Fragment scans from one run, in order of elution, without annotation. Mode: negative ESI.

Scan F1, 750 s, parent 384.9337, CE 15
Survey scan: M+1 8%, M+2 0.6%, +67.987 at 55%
#mz,Rel. Int.
86.9378,17
97.0312,15
112.9865,100
124.0385,20
225.9101,33
267.1286,29
271.0939,18
290.0870,20
296.1663,47
325.1858,35
340.1493,67
340.2018,33

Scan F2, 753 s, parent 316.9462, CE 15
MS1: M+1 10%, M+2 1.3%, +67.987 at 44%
#mz,Rel. Int.
112.9855,100
113.9890,17
161.9683,18
182.0408,47
197.9018,11
292.1544,22

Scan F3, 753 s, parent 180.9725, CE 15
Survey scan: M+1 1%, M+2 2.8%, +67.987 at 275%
#mz,Rel. Int.
83.1189,72
92.1106,100
100.9359,86
130.0302,79

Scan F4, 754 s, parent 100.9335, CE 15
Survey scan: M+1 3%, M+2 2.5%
#mz,Rel. Int.
99.9259,83
99.9303,46
100.9346,100

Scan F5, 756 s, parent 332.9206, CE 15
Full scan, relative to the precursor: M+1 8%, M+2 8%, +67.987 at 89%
#mz,Rel. Int.
112.9845,100
197.9922,56
199.8883,54
227.1034,44
232.9774,42
276.0969,40
286.0776,56

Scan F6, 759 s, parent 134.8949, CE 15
#mz,Rel. Int.
99.9267,100
134.8943,50

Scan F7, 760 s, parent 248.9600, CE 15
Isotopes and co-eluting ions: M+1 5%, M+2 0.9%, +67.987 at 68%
#mz,Rel. Int.
106.0406,76
121.0265,100
148.0505,80
161.0358,60
205.9376,96
206.1246,68
212.0654,76
235.1177,76

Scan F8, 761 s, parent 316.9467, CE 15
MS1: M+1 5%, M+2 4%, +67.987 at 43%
#mz,Rel. Int.
112.9869,100
134.8932,100
172.9807,42

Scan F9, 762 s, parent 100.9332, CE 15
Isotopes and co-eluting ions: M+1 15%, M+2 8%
#mz,Rel. Int.
99.9258,89
100.5397,27
100.9329,100

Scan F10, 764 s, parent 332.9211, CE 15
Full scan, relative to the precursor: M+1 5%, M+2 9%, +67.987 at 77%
#mz,Rel. Int.
97.1233,33
112.9848,100
129.9714,37
227.0335,39
227.1926,47
234.0877,31
313.2499,71

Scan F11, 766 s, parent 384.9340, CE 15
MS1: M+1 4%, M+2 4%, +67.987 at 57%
#mz,Rel. Int.
112.9828,49
136.9088,35
176.9790,44
180.9718,100
200.8493,56
262.0957,37
299.1237,51
307.0348,49
309.1797,51

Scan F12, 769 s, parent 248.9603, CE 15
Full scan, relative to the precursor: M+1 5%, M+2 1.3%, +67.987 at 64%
#mz,Rel. Int.
112.9860,100
113.0982,49
178.0524,52
181.0539,79
193.8172,58
220.0979,58
220.9504,55

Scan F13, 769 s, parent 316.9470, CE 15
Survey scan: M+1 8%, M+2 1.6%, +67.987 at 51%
#mz,Rel. Int.
95.9513,59
200.0899,48
205.0605,100
213.0112,55
300.0643,66

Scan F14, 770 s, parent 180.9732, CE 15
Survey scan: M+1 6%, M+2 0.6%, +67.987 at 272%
#mz,Rel. Int.
89.0147,79
110.2044,67
112.9872,86
139.8967,100

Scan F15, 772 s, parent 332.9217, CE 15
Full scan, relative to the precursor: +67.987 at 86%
#mz,Rel. Int.
112.9837,52
134.0482,100
180.9726,56
265.1470,81
267.9548,63

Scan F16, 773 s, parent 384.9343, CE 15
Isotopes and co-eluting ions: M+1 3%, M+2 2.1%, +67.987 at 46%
#mz,Rel. Int.
112.9858,100
116.9285,24
157.9281,45
178.0163,20
193.0465,19
276.1448,36
369.0437,28

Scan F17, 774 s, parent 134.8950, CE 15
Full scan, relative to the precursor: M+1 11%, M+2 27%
#mz,Rel. Int.
67.1372,50
86.3540,60
99.9743,100
107.0352,67
134.8973,100

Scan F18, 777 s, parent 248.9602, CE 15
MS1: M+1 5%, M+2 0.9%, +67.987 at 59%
#mz,Rel. Int.
136.0171,40
171.9496,56
182.0728,100
235.1210,81

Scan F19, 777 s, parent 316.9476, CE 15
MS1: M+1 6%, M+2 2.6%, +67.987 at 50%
#mz,Rel. Int.
96.1250,41
96.9590,71
112.9832,84
112.9881,37
119.0216,100

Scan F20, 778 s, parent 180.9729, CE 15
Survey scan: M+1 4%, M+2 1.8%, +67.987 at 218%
#mz,Rel. Int.
119.0487,100

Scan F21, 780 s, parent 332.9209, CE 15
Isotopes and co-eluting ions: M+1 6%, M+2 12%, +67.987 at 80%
#mz,Rel. Int.
112.9850,100
186.0318,40
197.0348,26
266.1535,28
271.9966,91
287.1375,33
288.2057,28

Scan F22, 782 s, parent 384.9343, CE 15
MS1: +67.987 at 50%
#mz,Rel. Int.
112.9847,100
152.0250,28
166.0127,75
180.9666,27
216.1136,24
225.9128,32
251.0607,48
311.1711,94

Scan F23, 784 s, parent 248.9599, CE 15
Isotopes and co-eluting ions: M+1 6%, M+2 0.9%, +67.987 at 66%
#mz,Rel. Int.
94.0687,33
205.1073,100

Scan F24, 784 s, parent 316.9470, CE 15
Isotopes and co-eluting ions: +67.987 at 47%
#mz,Rel. Int.
108.0281,40
175.0246,41
260.0139,100
261.0848,86

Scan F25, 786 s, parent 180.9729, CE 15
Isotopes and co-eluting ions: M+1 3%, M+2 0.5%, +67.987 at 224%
#mz,Rel. Int.
52.0373,100
79.9585,55
119.0490,81
161.0033,55

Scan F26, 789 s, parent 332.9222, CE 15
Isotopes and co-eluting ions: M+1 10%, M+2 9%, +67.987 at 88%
#mz,Rel. Int.
100.9319,48
112.9852,84
112.9892,28
114.9290,94
180.9728,42
199.8748,55
265.0508,48
265.1513,58
273.0938,100

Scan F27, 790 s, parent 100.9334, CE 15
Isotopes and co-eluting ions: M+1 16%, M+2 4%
#mz,Rel. Int.
100.9357,100

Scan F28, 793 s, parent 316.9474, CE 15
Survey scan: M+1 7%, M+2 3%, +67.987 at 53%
#mz,Rel. Int.
112.9836,64
112.9894,45
206.9002,100
252.1981,74

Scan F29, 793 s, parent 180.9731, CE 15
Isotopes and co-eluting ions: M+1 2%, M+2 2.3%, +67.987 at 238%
#mz,Rel. Int.
83.0273,100
119.0520,45

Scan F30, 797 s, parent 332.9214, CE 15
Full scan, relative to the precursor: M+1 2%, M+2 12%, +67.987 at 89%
#mz,Rel. Int.
89.0245,31
109.9336,55
112.9859,100
112.9888,45
113.1499,63
180.0917,22
223.0709,42
235.9715,34
269.9413,34

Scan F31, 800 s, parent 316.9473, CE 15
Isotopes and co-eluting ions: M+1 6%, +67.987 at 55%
#mz,Rel. Int.
112.9853,100
113.0499,39
134.8956,33
172.0686,23
198.8304,23
206.0854,34
231.0891,41
262.0844,23
299.0310,23

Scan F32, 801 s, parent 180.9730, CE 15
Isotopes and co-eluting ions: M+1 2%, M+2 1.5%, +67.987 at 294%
#mz,Rel. Int.
119.0505,100
132.0709,19

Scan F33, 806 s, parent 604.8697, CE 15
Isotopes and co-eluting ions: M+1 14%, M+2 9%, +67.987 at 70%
#mz,Rel. Int.
115.9459,7
118.9674,6
130.9661,14
142.8907,9
146.9608,10
146.9644,11
174.9558,100
232.8914,12
263.9183,6
276.8817,6
293.3296,6
304.8324,7
304.9114,21
305.9142,14
307.6650,6
308.9009,6
308.9094,8
314.7836,8
322.8857,7
327.7687,6
337.6951,8
343.8256,6
345.7656,8
379.7029,6
417.7036,6
420.7878,6
422.7371,9
424.7439,14
430.1195,7
438.7160,9
442.7790,6
457.1540,8
512.4731,7
540.5930,10
558.9637,15
559.7487,6

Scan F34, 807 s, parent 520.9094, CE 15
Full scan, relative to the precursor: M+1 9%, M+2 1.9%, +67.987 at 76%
#mz,Rel. Int.
79.9668,41
130.9657,89
148.9543,24
152.9992,22
166.9123,20
174.9574,71
176.8541,25
183.9586,32
193.8141,33
200.8775,48
211.9833,23
221.8351,20
236.8641,21
251.7980,22
255.7887,42
266.7899,32
266.8399,55
273.8209,26
274.8293,20
275.7960,26
276.8972,28
276.9698,33
282.8217,29
294.8009,33
297.8040,27
302.7642,30
304.9143,100
319.7568,21
342.7902,41
345.0668,31
362.8195,33
388.7961,30
391.7937,44
392.1213,29
408.8159,36
483.7666,25

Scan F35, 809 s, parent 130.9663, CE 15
#mz,Rel. Int.
112.0884,100

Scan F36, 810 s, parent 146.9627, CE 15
#mz,Rel. Int.
102.9710,100

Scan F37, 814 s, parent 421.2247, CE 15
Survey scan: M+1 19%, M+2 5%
#mz,Rel. Int.
76.9714,34
151.9227,30
155.8740,39
162.9175,52
171.8573,34
174.8791,46
182.9974,28
184.8645,30
184.8846,30
188.8581,48
190.9184,33
195.9167,46
199.8501,93
199.8566,41
204.8357,36
206.8235,61
206.8485,40
218.8217,100
240.8376,36
242.8116,37
248.0819,63
255.8060,36
262.8522,48
275.7582,42
281.7864,54
287.7756,90
294.8222,40
312.8261,43
313.7728,30
316.7734,37
341.7159,36
347.7425,43
374.6938,69
385.6864,40
403.6918,30
421.2297,79

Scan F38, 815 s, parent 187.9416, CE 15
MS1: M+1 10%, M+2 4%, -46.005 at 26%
#mz,Rel. Int.
71.2977,58
85.9488,38
141.8673,35
172.8562,100

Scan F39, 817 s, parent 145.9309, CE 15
#mz,Rel. Int.
95.2811,100
112.5773,90
133.3818,70

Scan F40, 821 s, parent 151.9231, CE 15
#mz,Rel. Int.
132.9064,100

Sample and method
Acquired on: Waters SYNAPT G2-S
